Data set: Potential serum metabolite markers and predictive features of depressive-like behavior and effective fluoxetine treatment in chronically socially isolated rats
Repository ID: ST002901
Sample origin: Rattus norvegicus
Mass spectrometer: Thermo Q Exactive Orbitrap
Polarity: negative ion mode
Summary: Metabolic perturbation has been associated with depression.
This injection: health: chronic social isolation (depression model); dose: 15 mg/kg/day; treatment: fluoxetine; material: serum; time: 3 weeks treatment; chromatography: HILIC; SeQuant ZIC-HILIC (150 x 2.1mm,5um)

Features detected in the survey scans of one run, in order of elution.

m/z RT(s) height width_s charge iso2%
76.0123 990 1.5e4 132 - -
121.0421 990 1.4e4 224 - -
152.0363 990 1.4e4 49 - -
128.0543 990 1.3e4 59 - -
342.1894 994 1.2e5 16 - -
557.3038 994 3.6e4 16 - -
89.0075 994 2.0e4 46 - -
89.0409 994 2.0e4 72 - -
171.1035 994 2.0e4 20 - -
159.0307 994 1.6e4 43 - -
165.0566 994 1.3e4 72 - -
172.0989 994 1.3e4 33 - -
164.0363 994 1.1e4 128 - -
189.1253 997 5.2e5 13 - -
202.1204 997 3.8e5 13 - -
236.0655 997 1.8e5 16 - -
169.0761 997 9.4e4 13 - -
151.0524 997 7.6e4 13 - -
280.0914 997 7.0e4 13 - -
348.1410 997 5.3e4 13 - -
359.1448 997 3.6e4 10 - -
214.0840 997 3.1e4 13 - -
186.0463 997 2.0e4 33 - -
253.0556 1000 1.3e5 13 - -
335.1572 1000 6.6e4 23 - -
314.0083 1000 5.2e4 13 - -
378.2412 1000 1.1e4 56 - -
303.2327 1000 8.5e3 16 - -
174.0028 1004 1.3e5 16 - -
89.0222 1007 4.1e5 33 - -
219.1354 1007 2.4e5 13 - -
259.1411 1007 1.6e4 13 - -
239.0401 1007 1.4e4 23 - -
121.0722 1007 1.1e4 13 - -
121.0056 1007 9.9e3 99 - -
119.0556 1007 8.4e3 105 - -
101.0254 1010 4.0e5 43 - -
61.9882 1010 4.0e5 23 - -
71.0139 1010 1.4e5 76 - -
277.1404 1010 1.2e5 20 - -
105.0205 1010 1.1e5 663 - -
89.0031 1010 8.1e4 39 - -
133.0155 1010 7.5e4 33 - -
89.0480 1010 4.2e4 16 - -
135.0771 1010 2.2e4 79 - -
342.0878 1010 1.9e4 13 - -
155.0474 1010 1.8e4 82 - -
299.0425 1010 1.5e4 13 - -
98.9567 1010 1.1e4 49 - -
122.0341 1010 8.1e3 53 - -
291.0285 1013 3.9e5 16 1 4
213.0862 1013 2.8e5 16 - -
153.1135 1013 2.3e5 13 - -
391.1286 1013 2.0e5 16 1 11
129.9769 1013 1.5e5 16 - -
274.1772 1013 1.4e5 13 - -
432.1317 1013 7.3e4 16 - -
147.0310 1013 7.1e4 23 - -
313.1857 1013 6.5e4 16 - -
140.9873 1013 5.9e4 330 - -
281.0732 1013 5.2e4 16 - -
191.1044 1013 5.1e4 13 - -
325.1617 1013 4.9e4 16 - -
146.0965 1013 4.9e4 13 - -
232.1304 1013 4.8e4 13 - -
241.0864 1013 4.0e4 13 - -
459.1159 1013 3.3e4 16 - -
259.0783 1013 3.2e4 13 - -
275.0561 1013 2.7e4 16 - -
289.0329 1013 2.5e4 16 - -
133.0518 1013 2.4e4 23 - -
245.0231 1013 2.3e4 13 - -
359.0161 1013 2.2e4 16 - -
349.0603 1013 1.9e4 13 - -
338.1976 1013 1.5e4 13 - -
236.1058 1013 1.1e4 59 - -
234.9945 1013 1.1e4 16 - -
78.9594 1013 9.5e3 138 - -
160.0414 1013 8.5e3 13 - -
129.0570 1017 4.5e5 89 1 -
135.0311 1017 3.5e5 20 1 -
128.9342 1017 2.8e5 49 - -
91.0293 1017 2.7e5 69 - -
195.0516 1017 2.3e5 23 - -
332.0318 1017 1.3e5 16 - -
117.0571 1017 1.3e5 191 1 -
122.0261 1017 1.1e5 317 - -
293.1758 1017 1.0e5 23 1 -
89.0472 1017 8.2e4 53 - -
149.0465 1017 7.8e4 23 - -
172.9586 1017 6.7e4 23 - -
280.9996 1017 6.5e4 20 - -
247.1300 1017 5.4e4 16 - -
230.0760 1017 4.8e4 20 - -
217.1197 1017 4.4e4 20 - -
144.0677 1017 4.1e4 403 - -
308.1543 1017 3.7e4 16 - -
248.9606 1017 3.2e4 379 - -
146.0470 1017 3.1e4 33 - -
104.9550 1017 2.9e4 23 - -
